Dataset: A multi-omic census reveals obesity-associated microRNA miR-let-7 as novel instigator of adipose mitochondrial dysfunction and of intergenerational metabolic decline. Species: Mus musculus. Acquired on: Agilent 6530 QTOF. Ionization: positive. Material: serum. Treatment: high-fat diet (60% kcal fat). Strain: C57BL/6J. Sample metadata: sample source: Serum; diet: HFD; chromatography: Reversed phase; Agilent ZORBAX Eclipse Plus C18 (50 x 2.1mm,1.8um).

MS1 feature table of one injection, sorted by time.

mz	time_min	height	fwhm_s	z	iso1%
229.977	1.52	3.7e3	3	-	-
110.036	1.52	3.1e3	3	-	-
260.974	1.52	2.9e3	4	-	-
91.019	1.52	1.7e3	2	-	-
313.010	1.52	1.7e3	3	-	-
283.091	1.52	1.5e3	3	-	-
325.038	1.52	8.9e2	2	-	-
133.515	1.52	8.0e2	4	-	-
463.114	1.52	7.4e2	3	-	-
442.054	1.52	7.0e2	2	-	-
85.036	1.52	6.9e2	3	-	-
126.063	1.53	1.3e3	2	-	-
197.002	1.53	9.7e2	3	-	-
111.532	1.53	8.5e2	3	-	-
427.092	1.53	7.1e2	5	-	-
184.059	1.54	2.2e3	5	-	-
192.071	1.54	1.5e3	1	-	-
113.019	1.54	1.3e3	3	-	-
102.053	1.54	8.5e2	4	-	-
162.074	1.55	2.6e3	4	-	-
174.029	1.55	2.3e3	2	-	-
97.969	1.55	1.3e3	6	-	-
280.998	1.55	8.5e2	3	-	-
210.065	1.55	7.7e2	2	-	-
118.175	1.55	7.4e2	8	-	-
213.123	1.56	1.7e3	5	-	-
154.971	1.56	9.8e2	3	-	-
219.024	1.56	9.4e2	2	-	-
167.015	1.56	9.2e2	4	-	-
215.137	1.56	7.6e2	4	-	-
262.995	1.56	6.9e2	2	-	-
151.042	1.56	9.1e2	3	-	-
185.041	1.56	7.4e2	3	-	-
156.065	1.57	1.9e3	8	-	-
263.076	1.57	1.2e3	5	-	-
179.989	1.57	1.1e3	3	-	-
194.116	1.57	9.5e2	6	-	-
123.077	1.57	6.6e2	3	-	-
172.957	1.58	2.8e3	10	1	15
205.029	1.58	2.1e3	5	-	-
98.984	1.58	1.6e3	9	-	-
224.130	1.58	1.2e3	6	-	-
159.026	1.59	2.5e3	4	-	-
775.210	1.59	2.3e3	3	1	41
178.123	1.59	1.0e3	8	-	-
959.963	1.59	9.3e2	21	-	-
797.186	1.59	9.7e2	3	-	-
103.039	1.60	1.5e3	17	-	-
402.126	1.60	1.1e3	2	-	-
116.104	1.60	1.1e3	3	-	-
306.153	1.60	8.5e2	2	-	-
208.155	1.60	3.5e3	3	-	-
162.530	1.60	2.3e3	3	-	-
511.129	1.60	1.8e3	2	-	-
334.975	1.60	1.8e3	3	-	-
329.030	1.60	1.7e3	2	-	-
387.012	1.60	8.7e2	2	-	-
327.016	1.60	7.5e2	2	-	-
150.983	1.60	6.6e2	3	-	-
280.095	1.61	2.9e3	3	-	-
325.015	1.61	2.4e3	2	-	-
133.052	1.61	2.3e3	2	-	-
180.099	1.61	2.3e3	2	-	-
661.328	1.61	1.8e3	3	1	35
533.107	1.61	1.6e3	2	-	-
289.042	1.61	1.4e3	3	-	-
359.066	1.61	1.2e3	3	-	-
436.082	1.61	1.1e3	4	-	-
243.086	1.61	1.0e3	4	-	-
127.038	1.61	1.0e3	19	-	-
97.030	1.61	9.5e2	3	-	-
133.094	1.61	9.2e2	3	-	-
150.978	1.61	8.7e2	4	-	-
348.073	1.61	8.0e2	8	-	-
236.993	1.61	7.4e2	2	-	-
380.112	1.61	7.2e2	5	-	-
280.092	1.61	3.1e3	3	-	-
136.049	1.61	1.9e3	5	-	-
345.005	1.61	1.8e3	4	-	-
325.020	1.61	1.7e3	4	-	-
283.035	1.61	1.6e3	2	-	-
513.103	1.61	1.2e3	2	-	-
436.087	1.61	8.2e2	3	-	-
102.053	1.61	7.6e2	5	-	-
449.092	1.61	7.0e2	3	-	-
212.054	1.62	3.3e3	3	1	22
105.055	1.62	1.6e3	3	-	-
85.029	1.62	9.0e2	7	-	-
148.005	1.62	8.3e2	4	-	-
188.035	1.62	7.9e2	3	-	-
156.061	1.63	1.1e3	4	-	-
200.000	1.63	8.1e2	2	-	-
106.052	1.63	7.6e2	2	-	-
128.071	1.63	7.5e2	4	-	-
215.017	1.63	2.1e3	4	-	-
924.013	1.63	1.8e3	39	-	-
326.121	1.63	1.6e3	2	-	-
205.025	1.63	1.2e3	2	-	-
280.998	1.63	6.7e2	4	-	-
326.125	1.64	1.2e3	4	-	-
